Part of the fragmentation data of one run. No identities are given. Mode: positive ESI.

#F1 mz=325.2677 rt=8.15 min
211.0913 3
214.9168 5
253.1109 4
254.9063 4
260.9893 3
281.1451 4
285.2783 5
285.7996 4
286.3109 6
287.1538 4
288.8764 4
301.1863 4
323.2581 6
325.2710 100

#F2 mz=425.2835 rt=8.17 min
103.0061 6
131.0652 7
169.0496 6
195.0662 6
220.9355 12
288.9205 14
289.1739 8
309.2423 6
343.0986 6
361.8172 7
380.8969 6
386.1746 7
421.4745 6
425.2892 100

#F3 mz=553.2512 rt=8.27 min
140.0669 7
207.0964 7
221.0807 6
288.9244 9
357.2042 8
395.3493 6
419.1806 8
445.2044 6
499.0012 7
513.5418 7
540.3864 6
550.3269 7
551.3486 6
553.2563 100

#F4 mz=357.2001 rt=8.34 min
149.1319 4
149.9960 5
202.0409 4
203.1458 5
220.9301 5
234.1394 4
237.0661 5
247.1678 5
277.1579 4
288.9199 12
300.0854 6
331.0879 4
339.3525 4
357.2021 100

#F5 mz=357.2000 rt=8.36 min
220.9364 9
230.8739 6
232.1488 6
266.1201 5
272.8802 5
273.1085 5
288.9203 5
302.3167 6
307.9908 6
308.1515 7
355.2268 23
355.2832 14
355.4113 7
357.2029 100

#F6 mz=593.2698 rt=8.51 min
380.7146 2
404.7082 2
420.2294 2
431.1919 3
461.2288 3
474.2280 3
479.2318 3
491.2149 2
491.2430 3
505.2163 4
533.2555 11
534.2594 4
552.2118 2
593.2761 100

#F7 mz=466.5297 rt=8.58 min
133.0684 7
133.0845 5
159.0271 6
200.9779 4
246.0386 5
261.0364 5
306.2457 4
363.8520 5
381.2338 5
384.2359 5
425.0644 5
449.3872 7
464.3271 8
466.5332 100

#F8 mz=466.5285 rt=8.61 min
110.1053 5
113.9625 6
151.0504 5
157.1154 5
242.2705 6
270.3079 5
344.2527 5
382.8369 6
397.1075 5
427.3575 5
430.3168 5
441.0097 5
447.3268 5
466.5316 100

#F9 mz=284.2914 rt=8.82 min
135.1177 4
149.1339 3
167.1510 4
177.1647 3
181.1537 5
186.1392 3
192.1855 3
202.8706 3
237.0598 3
242.2453 3
243.9832 3
247.2421 8
265.2504 5
284.2954 100

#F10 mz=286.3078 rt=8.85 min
74.1094 5
100.9540 5
118.0268 5
143.1101 9
150.1406 5
154.1313 5
170.1927 5
190.0700 5
210.7673 5
220.9319 7
248.2480 10
249.2496 5
284.2948 61
286.3113 100

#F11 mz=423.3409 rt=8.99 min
107.9649 7
164.0818 6
177.0371 7
206.1008 7
217.1955 6
265.8699 6
288.9214 9
326.7884 7
328.8966 6
341.2319 7
353.8618 7
369.3289 8
421.2607 14
423.3441 100

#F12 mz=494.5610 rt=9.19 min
224.9126 8
226.9515 22
227.9525 8
234.0843 8
256.2963 9
261.1046 9
263.1314 8
270.3187 8
280.0943 9
288.9196 18
385.2338 12
459.3708 8
492.5457 14
494.5653 100

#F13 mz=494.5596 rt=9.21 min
200.1697 8
214.1501 7
226.9512 21
242.9276 7
282.8932 6
288.9204 11
312.8019 6
341.1442 6
346.9549 5
356.8037 6
403.2962 6
413.8282 6
492.9779 7
494.5632 100

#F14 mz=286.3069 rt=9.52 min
114.1327 5
178.9889 5
184.8895 5
202.8762 10
209.1638 6
220.9329 18
233.8865 5
238.9358 5
243.1413 6
266.2531 5
268.3063 8
269.2950 5
284.2969 10
286.3097 100

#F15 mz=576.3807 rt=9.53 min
155.1734 9
226.9457 21
250.1460 9
253.1581 9
284.8176 13
362.0670 10
374.8652 13
488.8277 10
511.3071 9
538.4171 9
554.9227 9
565.9102 9
574.4040 10
576.3835 100

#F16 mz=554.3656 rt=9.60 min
216.9171 6
254.1472 7
291.1472 7
352.8930 6
401.1126 7
402.2951 8
417.7321 6
424.8894 6
537.5311 8
539.5219 7
544.3962 7
552.4015 11
552.7490 9
554.3698 100

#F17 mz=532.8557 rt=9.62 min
166.0845 17
177.0851 15
226.9556 42
232.1219 15
263.1256 23
290.1500 15
395.7301 16
406.2397 15
471.8030 19
486.7451 14
529.3633 15
530.3604 28
530.3893 15
532.8599 100

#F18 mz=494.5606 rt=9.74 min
121.9291 3
158.9600 8
220.9347 3
226.9508 14
243.2813 3
270.3157 4
288.9229 3
348.9226 4
388.0861 3
451.7846 3
463.2661 4
488.2345 3
492.5508 11
494.5650 100

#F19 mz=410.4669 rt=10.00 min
109.1006 32
131.0835 28
183.8195 25
191.1748 22
274.2233 21
290.7398 31
301.1397 100
324.2391 22
328.9618 27
366.9082 23
369.8382 22
371.1560 23
371.2672 30
386.2061 30

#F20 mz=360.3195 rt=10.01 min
156.9538 4
158.9595 8
224.8354 5
226.9492 11
238.8961 4
357.1534 4
358.1094 5
360.3238 100

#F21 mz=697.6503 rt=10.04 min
131.1315 4
178.0239 4
226.9507 10
295.6819 4
315.9499 3
357.1499 4
360.3227 100
361.3242 22
362.1662 3
424.8982 3
430.9142 3
498.9021 4
498.9621 4
562.8474 3

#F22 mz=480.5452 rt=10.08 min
158.9548 6
170.0111 7
198.0100 6
203.1258 6
218.0471 6
242.2825 6
270.3184 7
282.3107 7
347.8821 8
384.1669 6
413.2660 14
416.0577 7
446.2803 6
480.5480 100

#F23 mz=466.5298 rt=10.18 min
113.1314 1
184.8923 2
227.9768 2
252.8781 2
262.9232 1
276.3201 1
293.9830 2
362.1771 2
375.2393 2
377.2081 1
401.8264 2
404.9123 1
463.3171 2
466.5346 100

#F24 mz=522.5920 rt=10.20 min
99.1147 4
185.1359 4
248.8603 3
253.8871 4
271.3274 4
292.7728 4
320.8619 5
321.8784 4
386.8632 4
456.8452 4
460.5025 4
504.5968 4
519.8305 4
522.5952 100

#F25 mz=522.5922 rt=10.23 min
184.8916 7
218.9207 2
242.0068 2
242.2855 2
252.8734 5
320.8639 7
322.2100 2
413.2679 4
454.9241 2
456.8298 2
490.3206 2
520.3159 3
520.5822 7
522.5950 100

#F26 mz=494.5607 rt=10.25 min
120.9856 2
158.9621 6
184.8865 2
226.9487 13
270.3198 2
288.9265 2
354.2058 2
362.9288 5
389.1561 2
470.2565 2
473.0401 3
492.3948 2
492.5465 5
494.5632 100

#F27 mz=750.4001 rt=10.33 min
161.0217 8
200.9504 8
226.9524 9
288.8189 7
479.2561 7
480.5511 7
514.4041 7
606.3125 8
647.8082 7
654.3748 8
709.3793 100
710.3818 28
711.3781 52
712.3870 22

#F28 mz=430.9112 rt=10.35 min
81.8887 6
128.1129 6
158.9637 17
215.0041 5
226.0394 6
226.9509 100
227.9506 10
252.8870 6
286.2670 6
318.8924 5
361.3175 5
362.9270 6
429.2365 5
429.3809 5

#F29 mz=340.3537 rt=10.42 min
95.0865 6
107.9794 6
134.9998 6
227.1841 5
276.8828 5
282.2639 6
300.9167 5
302.0779 5
304.2994 7
321.2641 6
321.3079 16
338.1874 6
338.3358 19
340.3565 100

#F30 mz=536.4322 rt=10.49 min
73.0068 11
133.1040 22
145.0958 14
169.0972 11
183.1220 29
209.1312 14
213.1610 17
241.1926 15
253.1901 15
267.2147 16
284.2922 15
444.3768 57
445.3736 15
536.4321 100

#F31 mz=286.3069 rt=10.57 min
160.0703 8
161.1297 7
207.9128 7
218.8730 8
220.9234 8
243.8858 8
244.0880 7
245.8780 8
263.8803 9
263.9049 8
284.1620 8
284.2909 71
284.3283 12
286.3087 100

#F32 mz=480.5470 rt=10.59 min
105.9231 8
217.0225 8
228.2681 6
256.2901 5
257.2947 6
284.8074 5
321.7064 6
441.2874 17
442.2988 8
447.0667 6
462.9870 5
464.5214 7
478.7372 5
480.5479 100

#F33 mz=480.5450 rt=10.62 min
140.9637 6
172.9826 6
203.0183 7
226.8755 5
226.9505 9
228.2687 8
243.9381 5
256.2933 5
373.7068 6
397.2241 5
397.3828 5
441.3000 12
477.4848 7
480.5490 100

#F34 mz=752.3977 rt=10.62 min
158.9632 8
226.9510 23
456.8563 10
551.7541 9
619.5163 8
672.4092 9
684.8163 9
693.3523 12
709.0482 8
709.3812 100
710.3857 35
711.3808 70
712.3870 19
713.3842 11

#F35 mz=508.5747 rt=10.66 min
90.9711 7
122.1272 9
146.1239 7
180.0854 10
226.9511 11
284.2308 8
306.8981 8
413.2581 7
441.3098 8
453.7901 7
475.3391 9
506.3112 9
506.5299 14
508.5805 100

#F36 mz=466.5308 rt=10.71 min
144.9258 3
226.9539 5
227.9412 4
243.2785 4
274.2567 4
277.9176 4
288.9106 4
324.2003 4
329.2549 5
374.9355 4
397.0538 4
399.4370 4
463.7937 4
466.5350 100

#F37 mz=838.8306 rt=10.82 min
121.9514 11
158.9645 26
226.9515 100
228.9558 11
294.9370 14
354.9047 12
362.9318 37
430.9165 20
498.8993 23
566.8926 45
567.8878 14
567.9405 13
634.8701 13
702.8614 45

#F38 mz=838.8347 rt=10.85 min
158.9627 20
207.9575 11
226.9496 100
268.9567 10
362.9244 19
430.9167 34
494.5673 14
498.9089 11
566.8862 26
567.9085 16
634.8788 17
683.3762 10
702.8677 33
704.8537 10

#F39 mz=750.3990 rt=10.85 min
158.9635 9
226.9518 40
362.9213 12
388.8366 12
442.9248 9
542.8206 10
566.8981 10
650.7063 9
654.3110 9
709.3798 100
710.3825 21
711.3878 26
712.3823 21
728.8004 12

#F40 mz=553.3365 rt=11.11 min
147.1165 6
203.1785 4
265.2020 4
267.2075 4
335.2712 4
441.2174 11
497.2777 100
498.2801 41
499.2856 7
508.5746 5
515.2798 4
550.5385 5
550.6179 6
551.6160 4

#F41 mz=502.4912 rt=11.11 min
158.9648 8
184.8887 15
220.9457 7
226.9478 15
227.9594 9
388.8608 7
390.8430 8
456.8494 7
460.3487 8
461.9899 8
499.3540 8
500.4696 7
500.5066 38
502.4936 100

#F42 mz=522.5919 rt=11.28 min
158.9634 2
184.8879 4
216.9164 3
268.3089 2
270.3141 4
320.8593 3
388.8422 4
480.5097 5
481.5117 3
499.4355 2
519.4612 2
520.3224 3
520.5806 8
522.5931 100

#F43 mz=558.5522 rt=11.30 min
226.9512 15
270.9699 7
299.1929 7
330.9030 7
352.2314 7
352.8022 8
352.8958 9
420.8843 9
516.5275 8
526.3169 8
539.1981 8
555.4435 8
556.5467 8
558.5570 100

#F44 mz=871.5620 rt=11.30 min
158.9643 16
226.9518 100
294.9358 14
362.9319 15
430.9177 36
498.8934 13
515.2753 12
566.8858 26
593.2714 21
594.2525 13
594.2794 17
675.3066 11
702.8663 12
871.5630 23

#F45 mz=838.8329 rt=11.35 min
132.9838 8
158.9657 16
226.9516 100
320.2694 8
362.9297 12
430.9172 23
474.7826 8
498.9022 12
546.8226 8
566.8890 33
568.9017 8
634.8795 14
702.8582 15
770.8759 7

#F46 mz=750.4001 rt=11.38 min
158.9639 15
219.0915 8
226.9487 11
495.5744 10
693.3497 9
709.3795 100
710.3743 21
711.3735 51
711.4434 11
712.3730 26
746.6376 8
746.8351 9
747.8442 35
748.8349 8

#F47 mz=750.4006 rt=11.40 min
226.9490 16
311.2998 12
447.8977 14
515.4009 11
522.5967 14
684.6161 14
693.3516 18
694.3528 20
709.3803 100
710.3787 53
711.3719 64
712.3790 35
746.8373 30
747.8427 35

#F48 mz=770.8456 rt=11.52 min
142.0246 9
158.9628 24
226.9515 100
227.9589 14
362.9297 37
430.9140 29
432.9118 9
472.9300 9
498.9020 38
511.8130 8
566.8938 26
634.8724 18
702.6659 8
702.8656 15

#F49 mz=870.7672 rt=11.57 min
158.9650 17
226.9498 100
242.9146 13
296.0919 10
362.9250 19
498.9032 12
566.8869 37
573.4582 10
595.2862 11
634.8818 12
702.8583 11
867.5592 14
868.5599 12
868.8456 12

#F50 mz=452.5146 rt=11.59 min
172.1169 5
187.0363 7
188.9848 5
212.8150 5
226.9509 12
257.2787 5
302.0500 5
320.8573 4
372.8254 5
385.2323 4
390.9647 7
413.2653 5
436.4497 6
452.5179 100

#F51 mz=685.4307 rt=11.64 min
685.4349 100

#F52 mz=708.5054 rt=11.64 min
226.9480 22
363.1656 8
439.1985 24
440.2015 15
495.2638 100
496.2681 27
497.2600 11
551.3253 56
552.3276 21
607.3884 23
663.4505 89
664.4563 26
705.5217 10
708.5050 70

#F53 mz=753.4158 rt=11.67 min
94.0669 11
158.9621 12
226.9493 19
311.9288 11
685.4323 100
686.4343 55
687.4390 11
709.3809 32
710.0799 9
710.3811 21
711.3834 33
749.4984 18
751.5114 10
753.4210 18

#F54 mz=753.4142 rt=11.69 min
226.9522 12
430.9135 8
447.9022 5
641.7952 4
685.4344 100
686.4373 47
687.4427 14
709.3780 25
710.3745 12
711.3784 15
712.3843 7
750.5175 5
751.5450 5
753.4207 12

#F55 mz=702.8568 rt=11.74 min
158.9626 46
226.9512 100
294.9345 10
345.1565 12
362.9263 47
363.9290 10
430.9111 68
494.9902 11
495.2657 11
498.8997 29
566.8876 45
607.3924 12
663.4676 15
685.4136 10

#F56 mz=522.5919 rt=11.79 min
184.8866 3
216.9274 2
226.9524 3
252.8692 3
268.2668 2
270.3130 4
320.8631 3
374.3139 2
480.5254 2
480.9690 3
482.8171 3
520.5330 6
520.5753 6
522.5945 100

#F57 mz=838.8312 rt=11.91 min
158.9655 31
226.9513 100
227.9541 20
362.9279 34
363.9377 12
430.9145 43
431.9239 14
498.9154 24
566.8857 44
567.8948 12
634.8679 25
702.8633 40
704.8792 14
770.8564 16

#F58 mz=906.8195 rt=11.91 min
105.0139 8
158.9608 22
226.9148 10
226.9516 100
294.9433 13
329.0060 10
362.9247 37
430.9124 34
498.9006 11
566.9005 11
567.8948 10
634.8783 29
702.8694 21
770.8525 33

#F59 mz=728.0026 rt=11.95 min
158.9583 4
226.9517 6
685.4363 100
686.4366 56
686.5463 4
687.4402 17
688.4481 8
727.9936 3

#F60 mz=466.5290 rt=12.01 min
181.0962 4
214.2521 3
226.9507 3
239.7645 4
242.2787 7
253.1236 3
338.0633 4
341.1994 3
362.9144 3
381.6552 5
411.3056 4
462.7008 3
464.5327 3
466.5334 100

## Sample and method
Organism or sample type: Cyanobacteria
Acquired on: maXis
Preparation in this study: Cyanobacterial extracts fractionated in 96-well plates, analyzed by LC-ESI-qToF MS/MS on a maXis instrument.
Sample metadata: method: LC-ESI-qToF MS/MS, maXis
Data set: Cyanobacteria
Accession: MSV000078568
